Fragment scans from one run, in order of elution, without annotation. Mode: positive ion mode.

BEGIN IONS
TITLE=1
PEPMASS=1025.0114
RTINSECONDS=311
514.984 39
532.994 39
697.006 52
697.025 26
697.051 26
761.032 26
778.969 26
779.008 52
779.059 26
861.003 100
END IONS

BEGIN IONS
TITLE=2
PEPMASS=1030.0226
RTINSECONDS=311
268.992 60
433.000 100
515.007 95
597.003 49
679.020 43
761.013 40
761.036 38
842.997 63
1007.027 38
1016.011 38
END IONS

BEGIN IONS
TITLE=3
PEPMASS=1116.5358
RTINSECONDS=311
269.003 48
433.012 59
515.000 100
597.020 48
679.031 71
761.021 53
843.029 76
925.010 56
1007.036 93
1007.072 52
END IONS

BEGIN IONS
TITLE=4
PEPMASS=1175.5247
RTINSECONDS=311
433.006 43
514.991 100
597.003 87
679.027 79
843.042 86
933.998 41
934.033 48
1006.992 49
1007.023 41
1016.015 58
END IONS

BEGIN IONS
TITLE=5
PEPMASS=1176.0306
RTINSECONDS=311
432.983 43
433.018 62
514.978 53
515.000 100
843.025 53
925.032 74
952.006 64
952.049 62
1007.005 53
1116.030 70
END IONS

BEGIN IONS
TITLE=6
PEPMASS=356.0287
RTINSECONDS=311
62.984 5
162.016 45
174.012 9
192.033 100
END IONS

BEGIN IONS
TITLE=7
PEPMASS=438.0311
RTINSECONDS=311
162.007 12
192.025 100
214.009 9
274.026 20
296.009 6
END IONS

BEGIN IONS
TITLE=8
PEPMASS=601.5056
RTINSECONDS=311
104.993 20
186.996 40
192.029 60
214.003 40
265.997 20
268.997 40
274.042 100
296.001 40
356.025 100
430.006 40
END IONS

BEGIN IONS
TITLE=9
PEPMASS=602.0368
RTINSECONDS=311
186.994 7
192.023 51
269.004 14
274.023 95
296.006 10
356.030 100
378.009 14
429.994 25
430.026 14
460.013 10
END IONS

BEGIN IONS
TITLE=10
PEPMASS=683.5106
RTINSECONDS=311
186.996 45
268.992 100
274.023 34
356.022 34
430.015 23
435.027 23
442.004 23
442.024 34
523.972 23
605.995 45
END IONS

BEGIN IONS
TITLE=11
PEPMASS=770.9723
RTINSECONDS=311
277.999 53
441.992 71
442.988 53
443.009 71
523.985 89
524.043 53
525.018 100
606.961 53
606.999 53
607.030 53
END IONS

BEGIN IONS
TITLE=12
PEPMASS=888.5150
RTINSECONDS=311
268.994 70
269.008 28
432.986 87
515.017 100
524.004 28
597.007 28
606.026 56
687.985 28
770.007 42
852.006 42
END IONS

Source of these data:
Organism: Homo sapiens
MS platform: ABI Sciex 6600 TripleTOF
This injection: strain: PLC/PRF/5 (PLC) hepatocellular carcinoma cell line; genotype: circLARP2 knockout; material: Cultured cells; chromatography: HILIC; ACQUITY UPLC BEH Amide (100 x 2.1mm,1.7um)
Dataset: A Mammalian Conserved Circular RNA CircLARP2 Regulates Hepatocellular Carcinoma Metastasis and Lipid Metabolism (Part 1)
